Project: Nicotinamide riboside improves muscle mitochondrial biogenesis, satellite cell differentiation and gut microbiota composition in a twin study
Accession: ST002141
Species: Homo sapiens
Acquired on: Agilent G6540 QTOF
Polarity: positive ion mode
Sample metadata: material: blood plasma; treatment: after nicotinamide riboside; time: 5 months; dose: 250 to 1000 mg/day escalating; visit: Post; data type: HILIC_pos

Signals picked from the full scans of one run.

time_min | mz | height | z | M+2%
5.75 | 317.056 | 6.8e2 | - | -
5.75 | 111.056 | 4.6e2 | - | -
5.75 | 181.171 | 4.2e2 | - | -
5.76 | 114.055 | 4.4e2 | - | -
5.77 | 424.363 | 1.4e3 | - | -
5.77 | 184.144 | 4.4e2 | - | -
5.77 | 322.285 | 3.9e2 | - | -
5.78 | 136.048 | 2.0e3 | - | -
5.79 | 114.066 | 8.1e2 | - | -
5.79 | 395.355 | 7.5e2 | - | -
5.79 | 155.081 | 6.7e2 | - | -
5.80 | 295.211 | 6.9e2 | - | -
5.80 | 141.102 | 3.9e2 | - | -
5.82 | 512.415 | 1.4e3 | - | -
5.82 | 285.298 | 6.2e2 | - | -
5.83 | 244.192 | 9.6e2 | - | -
5.83 | 203.105 | 4.5e2 | - | -
5.83 | 125.986 | 4.2e2 | - | -
5.83 | 497.422 | 4.1e2 | - | -
5.84 | 408.368 | 1.3e3 | - | -
5.84 | 427.388 | 1.2e3 | - | -
5.84 | 180.087 | 9.2e2 | - | -
5.84 | 114.055 | 6.7e2 | - | -
5.84 | 752.503 | 6.1e2 | 1 | -
5.84 | 149.023 | 4.7e2 | - | -
5.84 | 282.280 | 4.0e2 | - | -
5.84 | 256.178 | 3.7e2 | - | -
5.85 | 86.060 | 2.1e3 | - | -
5.85 | 161.094 | 1.2e3 | - | -
5.85 | 222.113 | 1.1e3 | - | -
5.85 | 394.164 | 1.0e3 | - | -
5.85 | 453.398 | 4.7e2 | - | -
5.85 | 131.081 | 4.1e2 | - | -
5.85 | 234.222 | 3.8e2 | - | -
5.86 | 211.105 | 1.1e3 | - | -
5.86 | 428.388 | 8.8e2 | - | -
5.86 | 237.232 | 4.9e2 | - | -
5.87 | 245.949 | 1.3e3 | - | -
5.87 | 212.145 | 8.5e2 | - | -
5.87 | 584.473 | 7.1e2 | - | -
5.87 | 469.393 | 5.2e2 | - | -
5.87 | 145.076 | 4.5e2 | - | -
5.87 | 167.013 | 3.8e2 | - | -
5.87 | 557.448 | 3.7e2 | - | -
5.88 | 392.287 | 7.3e2 | - | -
5.88 | 166.087 | 4.6e2 | - | -
5.89 | 198.087 | 1.1e3 | - | -
5.89 | 157.133 | 6.1e2 | - | -
5.91 | 101.035 | 9.0e2 | - | -
5.91 | 140.043 | 8.9e2 | - | -
5.91 | 111.055 | 4.6e2 | - | -
5.91 | 541.452 | 3.8e2 | - | -
5.91 | 182.137 | 3.7e2 | - | -
5.92 | 116.071 | 4.9e2 | - | -
5.92 | 409.372 | 4.8e2 | - | -
5.93 | 148.114 | 8.2e2 | - | -
5.93 | 708.505 | 5.5e2 | - | -
5.93 | 152.117 | 4.1e2 | - | -
5.93 | 126.110 | 3.9e2 | - | -
5.94 | 148.097 | 9.6e2 | - | -
5.94 | 614.484 | 9.3e2 | - | -
5.94 | 158.154 | 5.5e2 | - | -
5.94 | 196.147 | 5.4e2 | - | -
5.95 | 261.144 | 1.2e3 | - | -
5.95 | 383.398 | 8.6e2 | - | -
5.96 | 310.311 | 2.0e3 | - | -
5.96 | 439.382 | 7.7e2 | - | -
5.96 | 225.132 | 7.1e2 | - | -
5.96 | 395.357 | 6.0e2 | - | -
5.96 | 497.421 | 4.7e2 | - | -
5.96 | 209.134 | 3.9e2 | - | -
5.97 | 157.170 | 1.5e3 | - | -
5.97 | 333.299 | 5.1e2 | - | -
5.98 | 164.030 | 1.5e3 | - | -
5.98 | 56.049 | 1.5e3 | - | -
5.98 | 147.076 | 8.5e2 | - | -
5.98 | 600.468 | 7.8e2 | - | -
5.98 | 184.143 | 7.3e2 | - | -
5.98 | 311.312 | 7.3e2 | - | -
5.98 | 210.159 | 5.4e2 | - | -
5.98 | 142.947 | 4.9e2 | - | -
5.98 | 146.081 | 4.9e2 | - | -
5.98 | 162.127 | 4.8e2 | - | -
5.98 | 162.075 | 4.2e2 | - | -
5.98 | 572.234 | 3.9e2 | - | -
6.00 | 171.077 | 1.8e3 | - | -
6.00 | 173.090 | 7.2e2 | - | -
6.00 | 189.086 | 7.1e2 | - | -
6.00 | 322.285 | 5.7e2 | - | -
6.00 | 436.114 | 3.7e2 | - | -
6.01 | 308.294 | 7.4e2 | - | -
6.01 | 513.419 | 5.7e2 | - | -
6.01 | 425.366 | 5.1e2 | - | -
6.01 | 226.184 | 5.1e2 | - | -
6.01 | 216.969 | 4.9e2 | - | -
6.01 | 282.280 | 4.2e2 | - | -
6.02 | 483.408 | 8.5e2 | - | -
6.02 | 428.378 | 5.5e2 | - | -
6.02 | 351.327 | 5.1e2 | - | -
6.02 | 189.124 | 5.1e2 | - | -
6.02 | 213.196 | 3.9e2 | - | -
6.03 | 197.090 | 1.5e3 | - | -
6.03 | 663.454 | 1.4e3 | - | -
6.03 | 203.113 | 9.3e2 | - | -
6.04 | 527.434 | 7.7e2 | - | -
6.05 | 227.172 | 7.7e2 | - | -
6.05 | 251.183 | 6.9e2 | - | -
6.05 | 208.132 | 6.6e2 | - | -
6.05 | 658.508 | 5.6e2 | - | -
6.05 | 171.148 | 4.8e2 | - | -
6.06 | 184.072 | 1.3e3 | - | -
6.06 | 156.112 | 3.9e2 | - | -
6.07 | 149.023 | 6.9e2 | - | -
6.07 | 123.055 | 6.6e2 | - | -
6.07 | 428.335 | 5.1e2 | - | -
6.07 | 105.042 | 4.6e2 | - | -
6.07 | 538.539 | 4.3e2 | - | -
6.08 | 244.191 | 7.3e2 | - | -
6.08 | 312.325 | 5.8e2 | - | -
6.09 | 436.339 | 6.6e2 | - | -
6.09 | 262.128 | 6.0e2 | - | -
6.09 | 325.201 | 3.8e2 | - | -
6.10 | 129.102 | 6.8e2 | - | -
6.10 | 250.178 | 5.8e2 | - | -
6.10 | 125.986 | 5.6e2 | - | -
6.10 | 142.097 | 5.3e2 | - | -
6.10 | 204.132 | 4.8e2 | - | -
6.10 | 279.686 | 3.8e2 | - | -
6.11 | 382.380 | 1.3e3 | - | -
6.11 | 435.321 | 8.1e2 | - | -
6.11 | 145.985 | 6.3e2 | - | -
6.11 | 114.055 | 6.0e2 | - | -
6.11 | 227.151 | 4.8e2 | - | -
6.11 | 188.090 | 4.7e2 | - | -
6.12 | 198.160 | 9.7e2 | - | -
6.12 | 180.087 | 9.7e2 | - | -
6.12 | 707.490 | 6.6e2 | - | -
6.12 | 138.059 | 4.2e2 | - | -
6.13 | 164.092 | 7.5e2 | - | -
6.13 | 79.989 | 4.5e2 | - | -
6.14 | 178.107 | 4.1e2 | - | -
6.14 | 339.038 | 4.0e2 | - | -
6.15 | 377.325 | 6.0e2 | - | -
6.15 | 182.985 | 4.1e2 | - | -
6.16 | 222.113 | 1.1e3 | - | -
6.16 | 212.145 | 7.2e2 | - | -
6.16 | 195.185 | 5.5e2 | - | -
6.16 | 223.153 | 5.3e2 | - | -
6.17 | 152.038 | 8.0e2 | - | -
6.17 | 223.989 | 6.9e2 | - | -
6.17 | 225.132 | 6.8e2 | - | -
6.17 | 395.358 | 6.7e2 | - | -
6.17 | 272.233 | 5.6e2 | - | -
6.17 | 363.309 | 4.1e2 | - | -
6.17 | 162.124 | 3.8e2 | - | -
6.18 | 251.184 | 5.1e2 | - | -
6.18 | 497.426 | 3.9e2 | - | -
6.19 | 284.295 | 1.3e3 | - | -
6.19 | 237.232 | 5.3e2 | - | -
6.19 | 158.964 | 5.1e2 | - | -
6.21 | 226.159 | 8.5e2 | - | -
6.21 | 199.127 | 5.8e2 | - | -
6.21 | 139.050 | 5.1e2 | - | -
6.22 | 122.053 | 9.4e2 | - | -
6.22 | 378.322 | 6.7e2 | - | -
6.22 | 112.039 | 5.5e2 | - | -
6.22 | 149.024 | 5.0e2 | - | -
6.22 | 90.054 | 4.0e2 | - | -
6.23 | 105.954 | 1.4e3 | - | -
6.23 | 167.013 | 6.2e2 | - | -
6.23 | 336.316 | 5.2e2 | - | -
6.23 | 171.149 | 4.5e2 | - | -
6.23 | 141.103 | 4.3e2 | - | -
6.24 | 227.174 | 8.6e2 | - | -
6.24 | 145.097 | 5.1e2 | - | -
6.24 | 182.962 | 4.9e2 | - | -
6.24 | 145.075 | 3.8e2 | - | -
6.25 | 350.326 | 1.4e3 | - | -
6.25 | 237.170 | 5.5e2 | - | -
6.25 | 134.966 | 4.6e2 | - | -
6.26 | 90.935 | 5.2e2 | - | -
6.27 | 212.143 | 6.6e2 | - | -
6.27 | 377.327 | 5.7e2 | - | -
6.28 | 664.457 | 7.1e2 | - | -
6.29 | 132.077 | 1.1e3 | - | -
6.29 | 416.146 | 7.1e2 | - | -
6.29 | 210.159 | 5.1e2 | - | -
6.29 | 114.065 | 3.9e2 | - | -
6.30 | 314.084 | 6.6e2 | - | -
6.30 | 578.097 | 5.8e2 | - | -
6.30 | 521.127 | 5.2e2 | - | -
6.30 | 527.142 | 3.7e2 | - | -
6.31 | 342.063 | 2.0e3 | - | -
6.31 | 264.119 | 1.7e3 | - | -
6.31 | 184.145 | 1.6e3 | - | -
6.31 | 151.048 | 1.5e3 | - | -
6.31 | 510.113 | 1.3e3 | - | -
6.31 | 331.091 | 1.1e3 | - | -
6.31 | 514.108 | 1.1e3 | - | -
6.31 | 809.524 | 1.0e3 | 1 | -
